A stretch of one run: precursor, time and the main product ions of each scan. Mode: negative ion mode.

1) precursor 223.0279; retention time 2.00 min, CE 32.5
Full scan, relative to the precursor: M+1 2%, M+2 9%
59.0124 7
61.9867 5
65.9807 4
74.9893 10
109.9270 5
201.2391 5
223.0278 100

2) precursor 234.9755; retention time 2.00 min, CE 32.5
59.0124 100
207.9518 6

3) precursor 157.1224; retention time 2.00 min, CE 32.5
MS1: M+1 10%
57.0331 2
59.0124 18
62.0243 1
73.9672 2
98.9379 4
103.1333 2
113.0956 5
113.9249 15
127.9182 2
139.0750 2
157.1223 100

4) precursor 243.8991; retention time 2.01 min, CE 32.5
61.9869 100
197.9057 31
243.8991 11

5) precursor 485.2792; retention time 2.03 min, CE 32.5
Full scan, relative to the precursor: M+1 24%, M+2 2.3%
92.0979 10
92.1030 8
96.0458 5
96.9587 43
109.1181 5
122.9750 6
168.1747 5
312.3876 6
323.3013 6
485.2789 100

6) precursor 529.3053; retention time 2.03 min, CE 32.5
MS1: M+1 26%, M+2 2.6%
96.9589 57
162.0021 12
283.0405 15
529.3060 100

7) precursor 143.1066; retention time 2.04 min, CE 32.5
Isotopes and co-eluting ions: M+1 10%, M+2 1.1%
59.0123 3
71.0486 3
83.0487 2
85.0029 16
97.0642 2
99.0806 3
99.9242 1
115.9193 6
125.0598 3
143.1066 100

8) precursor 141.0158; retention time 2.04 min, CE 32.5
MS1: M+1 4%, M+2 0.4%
59.0124 100

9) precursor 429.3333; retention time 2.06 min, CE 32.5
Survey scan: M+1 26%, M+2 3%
53.9603 5
59.0124 100
76.9601 4
102.0547 91
174.9924 5

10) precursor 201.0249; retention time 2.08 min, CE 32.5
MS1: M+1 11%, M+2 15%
59.0124 100
157.0346 8
201.0248 15

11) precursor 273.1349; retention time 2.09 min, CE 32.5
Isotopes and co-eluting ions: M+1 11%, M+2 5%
203.0558 52
257.1033 63
257.1303 4
273.1348 100

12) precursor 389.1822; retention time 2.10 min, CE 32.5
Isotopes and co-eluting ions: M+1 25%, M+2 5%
59.0124 23
259.0829 11
311.1502 58
329.1609 100
353.8954 4

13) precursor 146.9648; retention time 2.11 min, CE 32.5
61.9869 100

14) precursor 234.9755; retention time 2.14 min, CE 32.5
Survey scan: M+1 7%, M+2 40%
59.0124 100
207.9521 6

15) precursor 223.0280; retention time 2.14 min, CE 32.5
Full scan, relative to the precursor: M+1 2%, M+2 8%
54.0102 5
59.0123 9
74.9896 5
167.2087 5
169.0498 5
223.0277 100

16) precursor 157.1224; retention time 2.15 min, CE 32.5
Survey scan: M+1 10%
59.0124 14
97.0645 2
98.9376 7
113.0956 4
113.9250 18
114.9329 2
139.0752 3
157.1223 100

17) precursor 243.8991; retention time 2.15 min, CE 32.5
61.9869 100
197.9058 30
243.8988 14

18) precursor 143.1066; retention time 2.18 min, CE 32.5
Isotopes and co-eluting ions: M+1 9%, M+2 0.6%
59.0123 4
61.0166 2
71.0486 3
83.0484 3
84.9984 2
85.0029 12
97.0644 2
99.0802 5
99.9243 4
115.9195 6
125.0595 3
143.1066 100

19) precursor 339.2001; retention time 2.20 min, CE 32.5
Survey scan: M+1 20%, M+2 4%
62.9759 3
92.1019 4
183.0118 4
197.0267 4
339.2000 100

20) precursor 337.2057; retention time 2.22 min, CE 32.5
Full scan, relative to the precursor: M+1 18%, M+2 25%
79.9558 2
92.0984 1
92.1033 2
96.9586 34
337.2055 100

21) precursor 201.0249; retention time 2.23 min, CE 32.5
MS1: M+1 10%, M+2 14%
59.0124 100
99.9243 4
157.0348 7
201.0247 12

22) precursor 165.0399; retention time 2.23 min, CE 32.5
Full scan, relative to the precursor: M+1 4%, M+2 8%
74.9892 7
149.0084 100
165.0398 18

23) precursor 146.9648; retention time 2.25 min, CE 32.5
61.9869 100

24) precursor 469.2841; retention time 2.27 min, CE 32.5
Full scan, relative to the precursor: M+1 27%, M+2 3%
70.0916 7
73.0232 8
92.1029 10
96.9587 39
149.0944 8
269.2382 10
283.0509 8
370.1310 8
469.2829 100

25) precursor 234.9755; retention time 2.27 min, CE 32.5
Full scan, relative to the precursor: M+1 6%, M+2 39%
59.0124 100
207.9514 5

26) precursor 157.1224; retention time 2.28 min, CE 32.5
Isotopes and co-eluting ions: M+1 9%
56.8998 1
59.0123 11
92.1002 3
97.0648 3
98.9377 5
113.0958 5
113.9249 20
114.9334 3
139.0757 2
157.1223 100

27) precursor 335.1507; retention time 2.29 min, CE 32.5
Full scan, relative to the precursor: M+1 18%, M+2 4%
257.1033 100
313.3282 4
335.1505 25

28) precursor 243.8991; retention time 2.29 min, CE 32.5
61.9869 100
197.9057 34
243.8990 15

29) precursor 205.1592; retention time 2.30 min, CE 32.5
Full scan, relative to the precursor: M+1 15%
205.1591 100

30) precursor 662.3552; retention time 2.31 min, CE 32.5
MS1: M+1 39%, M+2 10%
61.9869 100

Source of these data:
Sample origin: Homo sapiens
Instrument: Thermo Q Exactive Orbitrap
Sample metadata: extract: MeOH:MeCN:H2O (5:3:2); method: lipidomics, negative mode; material: cultured CD34+-derived reticulocytes
Study: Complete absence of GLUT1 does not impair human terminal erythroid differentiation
